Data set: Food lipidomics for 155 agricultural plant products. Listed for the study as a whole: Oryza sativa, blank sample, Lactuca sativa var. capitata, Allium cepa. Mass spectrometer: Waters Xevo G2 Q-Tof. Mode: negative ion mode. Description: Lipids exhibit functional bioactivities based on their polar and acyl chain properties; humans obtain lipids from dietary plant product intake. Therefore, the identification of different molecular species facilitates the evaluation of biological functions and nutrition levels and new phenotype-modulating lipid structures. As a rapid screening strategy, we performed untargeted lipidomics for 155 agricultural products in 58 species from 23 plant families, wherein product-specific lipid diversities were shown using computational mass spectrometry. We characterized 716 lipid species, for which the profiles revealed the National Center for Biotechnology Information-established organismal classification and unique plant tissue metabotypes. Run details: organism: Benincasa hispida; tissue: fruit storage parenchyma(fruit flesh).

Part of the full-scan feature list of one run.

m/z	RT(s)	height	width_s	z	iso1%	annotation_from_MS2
283.263	201	1.3e3	5	-	-
621.437	202	3.2e4	5	1	39
611.408	202	8.0e3	5	1	44
1187.847	202	9.2e2	4	-	-
638.425	203	1.7e3	5	1	41
855.505	205	1.0e4	4	1	58	PI 36:5, C45H77O13P [M-H]-
178.843	205	1.5e3	14	-	-
953.469	205	7.8e2	3	-	-
635.454	207	1.4e3	6	1	51
176.845	207	8.8e2	9	-	-
219.845	208	9.3e2	4	-	-
738.505	209	2.4e3	3	1	43
197.808	210	9.5e2	10	-	-
399.347	210	7.1e2	5	-	-
109.042	210	6.9e2	8	-	-
767.491	210	5.7e2	4	-	-
705.452	211	3.6e3	5	1	53
100.934	211	1.3e3	50	-	-
999.585	211	8.4e2	4	-	-
973.548	211	7.2e2	3	1	76
817.494	211	7.2e2	4	-	-
815.499	211	4.7e3	3	-	-
998.570	211	1.8e3	3	-	-
971.553	211	1.7e3	2	-	-
1033.541	211	7.6e2	3	-	-
981.578	212	6.8e3	3	1	69
930.466	213	7.3e2	5	-	-
932.434	213	5.8e2	3	1	72
831.503	213	3.6e4	4	1	52	PI 34:3, C43H77O13P [M-H]-
929.474	213	1.6e3	3	-	-
819.503	214	8.3e2	3	-	-
857.521	215	1.0e4	4	1	41	PI 36:4, C45H79O13P [M-H]-
355.323	215	9.7e3	4	1	17
822.531	217	7.5e3	6	1	50	PC 36:6, C44H76NO8P [M+HCOO]-
839.516	217	6.3e2	6	1	61
734.477	218	5.9e3	4	1	39
743.488	219	7.6e3	4	-	-	PG 34:3, C40H73O10P [M-H]-
745.502	219	9.9e2	4	-	-
756.482	220	1.3e3	7	-	-
707.467	221	1.2e4	5	1	50	C40H68O8P-
765.512	221	1.6e3	3	1	58
817.515	221	2.1e3	4	1	54
845.523	221	9.0e2	4	1	46
833.520	223	5.2e4	4	1	50	PI 34:2, C43H79O13P [M-H]-
983.595	223	3.9e3	4	1	48
931.490	223	1.8e3	4	1	51
1542.008	223	7.3e2	4	-	-
933.452	224	1.4e3	4	-	-
381.339	224	6.5e2	5	-	-
901.502	224	5.9e2	4	-	-
446.373	225	9.1e2	3	-	-
1547.056	226	2.7e3	3	-	-
758.543	227	6.1e4	4	1	43	C41H76NO11-
712.538	227	2.1e4	6	-	-	C40H75NO9 [M-H]-
775.532	227	1.9e4	6	1	44
820.531	227	7.7e3	5	1	28
748.513	227	7.6e3	6	1	53
872.522	227	7.0e3	6	1	60
369.338	227	4.6e3	6	1	34
714.546	227	3.0e3	7	-	-
798.553	227	2.3e3	4	-	-
178.843	227	2.1e3	11	-	-
836.525	227	1.9e3	11	-	-
824.545	229	1.7e4	8	1	53	PC 36:5, C44H78NO8P [M+HCOO]-
745.506	229	6.7e3	10	-	-	C40H75O10P [M-H]-
683.467	231	1.5e4	8	1	44	*OCC(COP(=O)(O)OC)O* with * = 2 chains, 34:3 in total, C38H69O8P [M-H]-
736.493	231	1.4e4	7	-	-	PE 36:5, C41H72NO8P [M-H]-
738.502	231	2.3e3	7	-	-
859.534	231	2.3e3	9	1	24
709.482	232	1.3e4	6	1	47	*OCC(COP(=O)(O)OC)O* with * = 2 chains, 36:4 in total, C40H71O8P [M-H]-
959.593	232	2.6e3	5	1	39
847.534	232	1.7e3	5	1	47
767.533	232	1.2e3	7	1	30
760.555	235	7.6e3	4	1	43
742.547	235	4.7e3	4	1	43
777.546	235	3.6e3	4	1	44
856.527	235	1.1e3	4	-	-
734.516	235	7.7e2	4	-	-
696.531	235	7.7e2	4	-	-
671.464	235	7.0e2	11	-	-
750.529	236	2.7e3	5	1	42
812.531	236	7.2e2	7	-	-
814.515	236	7.1e2	5	-	-
759.525	236	2.3e3	4	-	-
985.610	236	2.2e3	4	1	58
758.498	236	1.8e3	6	-	-
835.536	236	1.2e3	5	-	-
790.516	237	6.6e2	8	-	-
818.534	237	6.1e2	4	-	-
800.546	238	1.4e4	8	1	53	PC 34:3, C42H78NO8P [M+HCOO]-
721.503	238	3.4e3	4	1	37
383.353	239	6.1e4	5	1	30	C24H47O3-
1425.990	239	1.5e3	8	-	-
1468.041	239	1.2e3	8	1	46
712.492	240	4.2e4	7	1	46	PE 34:3, C39H72NO8P [M-H]-
821.544	240	3.0e3	8	-	-
715.498	240	1.1e3	6	-	-
1495.054	240	7.6e2	9	-	-
685.482	242	2.9e4	8	1	44	C38H70O8P-
738.509	242	1.9e4	6	1	44	PE 36:4, C41H74NO8P [M-H]-
